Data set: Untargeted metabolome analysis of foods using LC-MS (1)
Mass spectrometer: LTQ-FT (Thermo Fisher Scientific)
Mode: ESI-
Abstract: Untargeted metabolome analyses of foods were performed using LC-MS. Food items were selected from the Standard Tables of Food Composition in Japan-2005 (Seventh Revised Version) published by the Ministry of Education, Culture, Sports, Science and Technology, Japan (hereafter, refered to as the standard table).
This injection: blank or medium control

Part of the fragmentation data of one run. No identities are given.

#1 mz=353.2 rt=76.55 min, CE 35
> [335.3,100]
> [337.2,25]
> [259.3,12]
> [309.1,7]
> [317.2,4]
> [241.4,4]
> [336.1,4]
> [311.3,3]
> [285.3,3]
> [183.0,3]
> [339.4,3]
> [273.3,2]
> [307.2,2]

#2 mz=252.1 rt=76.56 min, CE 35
> [252.1,100]
> [208.2,81]
> [209.2,65]
> [223.0,22]
> [207.1,21]
> [233.8,17]
> [224.2,17]
> [192.2,10]
> [217.3,10]
> [178.3,9]
> [80.1,7]
> [195.2,6]
> [83.0,6]
> [96.9,5]

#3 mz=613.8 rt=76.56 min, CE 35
> [590.3,100]
> [596.5,86]
> [578.1,71]
> [586.9,68]
> [568.1,67]
> [595.5,62]
> [368.5,50]
> [275.0,45]
> [539.0,43]
> [570.2,35]
> [503.6,33]
> [336.9,29]
> [541.1,29]
> [371.0,26]
> [556.3,23]
> [514.5,20]
> [517.3,20]
> [443.3,18]
> [564.4,17]
> [413.4,16]
> [269.2,15]
> [283.3,15]
> [594.0,14]
> [345.1,13]
> [298.2,12]
> [577.2,12]
> [457.2,10]
> [500.0,10]
> [442.0,10]
> [465.2,9]
> [352.1,8]
> [527.3,7]
> [554.3,6]

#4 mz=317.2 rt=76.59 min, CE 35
> [299.2,100]
> [301.2,4]

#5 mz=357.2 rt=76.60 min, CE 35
> [339.3,100]
> [341.4,20]
> [323.3,10]
> [243.1,5]
> [313.2,4]
> [311.2,4]
> [201.2,3]
> [297.2,3]
> [199.4,2]
> [312.1,2]
> [299.6,2]
> [340.3,2]
> [285.4,2]
> [269.2,2]
> [251.2,2]
> [170.9,2]

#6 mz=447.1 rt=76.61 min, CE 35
> [417.2,100]
> [225.0,90]
> [432.3,65]
> [403.5,50]
> [148.9,39]
> [389.8,35]
> [428.8,26]
> [347.2,25]
> [159.0,24]
> [411.3,17]
> [335.2,15]
> [209.0,14]
> [313.5,13]
> [348.0,13]
> [267.2,13]
> [367.7,11]
> [378.9,10]
> [402.2,9]
> [430.2,9]
> [418.3,8]
> [400.8,7]
> [241.2,6]
> [273.1,6]
> [384.0,6]
> [329.4,5]
> [281.2,5]
> [315.1,5]
> [268.1,4]
> [319.1,4]
> [405.3,4]
> [290.1,3]
> [431.1,3]

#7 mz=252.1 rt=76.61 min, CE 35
> [252.2,100]
> [209.3,61]
> [223.1,25]
> [195.1,21]
> [234.5,12]
> [208.0,11]
> [168.2,10]
> [179.1,8]
> [95.1,8]
> [192.2,7]
> [224.0,7]
> [233.4,6]
> [222.1,6]
> [97.1,6]
> [173.9,5]
> [216.1,4]
> [149.1,4]
> [152.9,3]
> [193.1,3]
> [183.2,2]

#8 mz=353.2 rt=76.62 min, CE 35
> [335.2,100]
> [337.4,18]
> [259.4,12]
> [309.3,6]
> [308.7,5]
> [173.4,3]
> [157.1,3]
> [336.0,3]
> [307.2,3]
> [265.4,3]
> [227.1,2]
> [317.7,2]

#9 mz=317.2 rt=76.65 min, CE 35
> [299.3,100]

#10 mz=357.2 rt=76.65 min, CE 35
> [339.3,100]
> [341.3,23]
> [323.2,8]
> [257.1,6]
> [285.4,5]
> [315.3,5]
> [313.1,5]
> [297.3,4]
> [243.0,4]
> [229.1,3]
> [241.2,3]
> [311.0,3]
> [299.4,3]
> [311.9,2]
> [295.4,2]

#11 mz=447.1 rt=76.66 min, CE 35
> [225.0,100]
> [417.2,46]
> [429.5,36]
> [428.5,34]
> [321.2,25]
> [404.0,25]
> [402.2,23]
> [347.2,19]
> [432.2,19]
> [148.9,19]
> [403.1,17]
> [387.0,17]
> [411.3,16]
> [431.1,12]
> [373.1,11]
> [159.0,10]
> [328.6,10]
> [270.3,9]
> [359.2,9]
> [209.0,8]
> [375.5,8]
> [399.3,7]
> [240.8,7]
> [389.4,7]
> [400.9,6]
> [257.0,6]
> [433.3,6]
> [267.3,6]
> [179.1,5]
> [356.8,5]
> [418.1,5]
> [317.2,5]
> [338.2,5]
> [264.2,5]
> [348.9,5]
> [374.0,4]

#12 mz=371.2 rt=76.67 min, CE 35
> [353.3,100]
> [335.3,7]
> [339.3,3]
> [329.6,3]
> [325.3,3]
> [213.2,3]
> [337.3,2]
> [327.3,2]
> [343.1,2]
> [313.2,2]
> [199.1,2]
> [214.9,2]

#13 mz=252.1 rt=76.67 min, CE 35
> [209.3,100]
> [252.0,96]
> [224.1,93]
> [181.1,27]
> [149.2,25]
> [223.3,18]
> [177.3,16]
> [205.4,15]
> [141.2,13]
> [195.0,13]
> [108.9,12]
> [207.2,12]
> [234.0,10]
> [169.5,10]
> [207.9,10]
> [222.2,8]
> [165.1,8]
> [216.8,8]
> [155.1,8]
> [196.0,8]
> [183.1,7]

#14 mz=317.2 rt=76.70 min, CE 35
> [299.2,100]
> [301.3,3]

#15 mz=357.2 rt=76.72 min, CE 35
> [341.3,100]
> [343.2,19]
> [313.1,4]
> [344.1,4]
> [323.4,2]
> [325.3,2]
> [324.3,2]
> [229.2,2]

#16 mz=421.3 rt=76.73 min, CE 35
> [403.2,100]
> [357.3,89]
> [405.1,54]
> [377.2,47]
> [339.3,39]
> [413.5,37]
> [378.2,35]
> [329.2,30]
> [384.2,25]
> [375.1,17]
> [341.5,16]
> [385.1,14]
> [201.4,12]
> [321.3,12]
> [380.9,10]
> [305.2,10]
> [325.4,10]
> [313.3,9]
> [285.1,9]
> [134.9,8]
> [159.2,7]
> [349.7,7]
> [153.3,6]

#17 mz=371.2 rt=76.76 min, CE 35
> [353.3,100]
> [335.4,15]
> [325.1,9]
> [327.2,7]
> [355.2,4]
> [339.4,3]
> [311.3,3]
> [313.3,3]
> [309.3,2]
> [371.5,2]
> [241.4,2]

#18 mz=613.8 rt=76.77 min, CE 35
> [595.2,100]
> [568.2,72]
> [567.2,47]
> [546.0,39]
> [452.1,37]
> [604.8,35]
> [547.4,34]
> [572.0,31]
> [569.5,31]
> [414.1,26]
> [355.2,21]
> [521.5,20]
> [281.2,18]
> [560.0,18]
> [245.3,17]
> [571.3,17]
> [503.8,17]
> [524.6,15]
> [535.4,15]
> [536.7,15]
> [523.4,14]
> [518.1,14]
> [527.1,13]
> [445.3,13]
> [596.3,13]
> [341.6,13]
> [373.8,12]
> [453.3,12]
> [238.2,10]
> [372.3,10]
> [515.4,10]
> [578.0,9]
> [545.2,8]
> [541.3,7]

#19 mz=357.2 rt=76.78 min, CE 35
> [341.3,100]
> [343.1,14]
> [340.3,4]
> [313.3,3]
> [323.2,3]
> [315.0,2]
> [331.2,2]
> [301.2,2]

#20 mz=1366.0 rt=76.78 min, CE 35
> [1366.2,100]

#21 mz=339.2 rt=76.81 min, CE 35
> [321.3,100]
> [183.1,26]
> [323.2,21]
> [295.1,11]
> [184.1,5]
> [322.2,4]
> [197.1,3]
> [303.3,3]
> [276.2,2]
> [307.2,2]
> [184.9,2]

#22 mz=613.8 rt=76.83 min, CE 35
> [567.9,100]
> [595.2,64]
> [596.2,56]
> [590.5,42]
> [569.3,37]
> [517.5,32]
> [309.2,30]
> [564.7,29]
> [303.5,27]
> [372.7,27]
> [560.4,22]
> [399.5,22]
> [518.3,20]
> [570.0,20]
> [443.5,19]
> [509.8,18]
> [568.6,15]
> [498.9,15]
> [387.6,15]
> [545.0,14]
> [269.3,14]
> [576.6,14]
> [526.3,13]
> [566.8,12]
> [479.6,12]
> [603.1,11]
> [475.3,11]
> [529.3,10]
> [277.2,10]
> [485.2,10]
> [420.4,9]
> [522.0,9]
> [542.5,8]
> [546.4,8]
> [613.6,8]
> [478.3,7]

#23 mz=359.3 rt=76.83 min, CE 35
> [341.3,100]
> [343.3,16]
> [342.4,3]
> [287.2,3]

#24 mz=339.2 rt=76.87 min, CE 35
> [321.2,100]
> [183.0,28]
> [323.2,25]
> [295.4,8]
> [294.6,4]
> [184.0,4]
> [271.2,2]
> [281.0,2]
> [169.8,2]

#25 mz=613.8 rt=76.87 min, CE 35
> [567.5,100]
> [569.3,67]
> [595.5,43]
> [546.1,26]
> [583.5,26]
> [371.3,26]
> [613.5,23]
> [540.1,23]
> [480.5,20]
> [577.7,19]
> [319.2,18]
> [544.6,18]
> [407.5,17]
> [596.2,16]
> [510.4,13]
> [572.6,13]
> [426.7,13]
> [344.4,11]
> [312.9,11]
> [605.4,10]
> [456.5,10]
> [353.1,9]
> [386.3,9]
> [462.8,9]
> [590.8,7]
> [412.0,7]
> [557.3,7]
> [264.1,7]
> [565.8,6]
> [192.0,6]
> [285.1,4]
> [493.3,3]

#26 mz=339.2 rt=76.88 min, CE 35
> [321.2,100]
> [183.0,38]
> [323.1,23]
> [295.3,11]
> [339.4,6]
> [275.1,4]
> [170.1,4]
> [184.1,3]
> [324.0,3]
> [293.5,3]
> [225.2,2]

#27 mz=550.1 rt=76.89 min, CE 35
> [454.3,100]
> [504.0,61]
> [514.1,56]
> [219.9,50]
> [531.9,41]
> [549.8,34]
> [513.3,32]
> [426.5,31]
> [493.1,22]
> [506.6,21]
> [489.4,20]
> [532.6,19]
> [533.3,16]
> [463.6,16]
> [514.8,15]
> [235.1,13]
> [529.2,13]
> [183.8,12]
> [353.4,11]
> [269.2,10]
> [512.1,9]
> [545.4,9]
> [505.4,8]
> [445.1,8]
> [440.9,8]
> [201.8,7]
> [327.5,7]
> [520.1,6]
> [405.1,6]
> [415.3,5]
> [465.5,4]
> [389.6,4]
> [383.3,4]

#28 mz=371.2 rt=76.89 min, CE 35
> [355.3,100]
> [357.1,26]
> [337.2,11]
> [327.1,6]
> [355.9,5]
> [339.3,3]
> [305.2,3]
> [302.9,2]
> [289.1,2]

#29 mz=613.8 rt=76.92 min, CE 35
> [595.2,100]
> [596.0,55]
> [425.6,38]
> [577.4,29]
> [568.0,27]
> [575.7,23]
> [448.4,19]
> [526.8,18]
> [303.0,15]
> [570.5,15]
> [486.4,13]
> [345.2,12]
> [571.3,12]
> [578.4,12]
> [584.4,12]
> [251.7,11]
> [586.9,10]
> [517.2,10]
> [518.5,10]
> [465.6,10]
> [566.9,10]
> [363.0,9]
> [315.5,9]
> [568.9,9]
> [491.2,9]
> [429.6,8]
> [559.4,8]
> [507.4,8]
> [552.5,7]
> [389.7,7]
> [533.2,7]
> [300.0,6]
> [520.8,6]
> [551.8,5]
> [470.3,5]

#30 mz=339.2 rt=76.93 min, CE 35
> [321.3,100]
> [182.9,29]
> [323.4,23]
> [295.5,6]
> [339.4,6]
> [322.0,4]
> [271.1,3]
> [184.0,3]
> [267.1,3]
> [291.1,2]

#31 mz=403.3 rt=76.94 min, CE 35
> [385.2,100]
> [357.1,63]
> [339.3,31]
> [361.2,12]
> [387.5,12]
> [262.4,10]
> [199.3,8]
> [334.9,7]
> [213.2,6]
> [396.5,5]
> [323.4,5]
> [289.5,5]
> [297.0,4]
> [375.0,4]
> [353.2,4]
> [345.3,4]
> [171.2,4]
> [359.7,4]
> [173.0,4]
> [191.2,4]
> [204.9,3]
> [358.4,3]
> [231.1,3]
> [340.5,3]
> [315.6,2]
> [283.4,2]
> [291.3,2]

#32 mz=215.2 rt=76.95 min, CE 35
> [171.1,100]
> [197.2,94]
> [169.2,81]
> [153.1,58]
> [199.0,33]
> [200.7,14]
> [173.0,14]
> [187.1,14]
> [155.1,10]
> [85.0,8]
> [131.2,7]
> [76.6,7]
> [183.2,6]
> [185.1,5]
> [116.8,5]
> [94.7,4]

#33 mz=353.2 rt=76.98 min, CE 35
> [335.3,100]
> [337.4,22]
> [259.2,17]
> [309.2,10]
> [257.2,6]
> [307.1,5]
> [319.4,4]
> [285.1,3]
> [225.4,2]
> [183.1,2]
> [336.7,2]
> [310.1,2]
> [316.9,2]
> [229.0,2]

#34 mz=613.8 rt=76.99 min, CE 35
> [567.0,100]
> [595.1,61]
> [553.4,40]
> [431.1,27]
> [583.2,26]
> [548.8,23]
> [545.3,22]
> [568.3,21]
> [595.7,20]
> [541.4,19]
> [596.5,19]
> [402.3,17]
> [355.2,17]
> [576.9,16]
> [259.1,15]
> [315.4,13]
> [457.7,12]
> [520.9,12]
> [584.4,11]
> [461.2,10]
> [578.4,10]
> [438.1,10]
> [557.5,9]
> [567.7,9]
> [527.5,8]
> [501.3,8]
> [439.0,7]
> [586.4,6]
> [518.5,6]
> [612.3,5]
> [311.1,4]

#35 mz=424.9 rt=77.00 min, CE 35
> [378.9,100]
> [364.2,60]
> [380.5,45]
> [388.1,44]
> [406.3,38]
> [365.1,33]
> [381.3,27]
> [407.4,26]
> [367.7,25]
> [337.1,22]
> [283.2,21]
> [149.0,20]
> [327.3,20]
> [280.2,19]
> [357.2,19]
> [345.1,16]
> [180.1,16]
> [326.6,16]
> [356.5,13]
> [355.4,13]
> [333.3,13]
> [397.2,11]
> [311.3,11]
> [176.9,11]
> [267.2,11]
> [383.3,11]
> [295.5,11]
> [273.3,10]
> [276.9,10]
> [339.3,9]
> [358.9,8]
> [151.1,7]
> [288.8,7]
> [354.2,6]
> [405.5,5]
> [300.1,5]

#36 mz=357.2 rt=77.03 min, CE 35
> [339.3,100]
> [341.4,10]
> [323.3,7]
> [340.7,3]
> [299.3,3]
> [313.4,2]
> [243.2,2]
> [173.1,2]
> [311.2,2]
> [215.4,2]

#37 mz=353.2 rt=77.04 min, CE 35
> [335.4,100]
> [337.4,26]
> [259.4,26]
> [309.1,12]
> [317.4,9]
> [285.2,7]
> [311.3,4]
> [336.4,4]
> [243.1,3]
> [213.1,3]
> [264.4,3]
> [298.6,3]
> [283.3,3]
> [271.4,3]
> [325.3,3]
> [257.3,3]
> [227.0,2]
> [254.9,2]
> [288.2,2]

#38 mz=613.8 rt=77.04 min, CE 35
> [595.5,100]
> [604.3,64]
> [567.0,55]
> [573.1,45]
> [577.4,29]
> [549.6,28]
> [568.3,26]
> [357.1,26]
> [551.9,24]
> [569.5,21]
> [369.3,20]
> [525.6,17]
> [229.1,16]
> [236.2,16]
> [545.1,15]
> [550.5,10]
> [596.9,10]
> [511.3,10]
> [439.5,10]
> [281.4,8]
> [291.4,6]

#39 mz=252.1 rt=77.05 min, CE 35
> [209.3,100]
> [194.8,60]
> [223.2,56]
> [252.2,55]
> [233.2,51]
> [217.1,35]
> [196.1,31]
> [237.0,18]
> [153.2,12]
> [215.0,11]
> [195.4,11]
> [208.4,9]
> [225.2,9]
> [210.6,9]
> [234.1,8]
> [155.1,8]
> [165.1,7]
> [105.0,7]
> [181.2,7]
> [190.3,7]
> [182.9,5]

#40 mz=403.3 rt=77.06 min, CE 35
> [385.4,100]
> [357.2,62]
> [339.4,44]
> [359.1,11]
> [134.8,11]
> [213.0,9]
> [289.0,8]
> [375.1,8]
> [249.6,8]
> [287.1,7]
> [187.1,6]
> [283.0,5]
> [335.3,4]
> [343.2,4]
> [315.2,4]
> [233.2,4]
> [205.1,3]
> [353.2,3]
> [303.3,3]
> [327.4,3]
> [273.3,2]
> [386.6,2]
> [161.0,2]
> [313.6,2]
> [361.9,2]
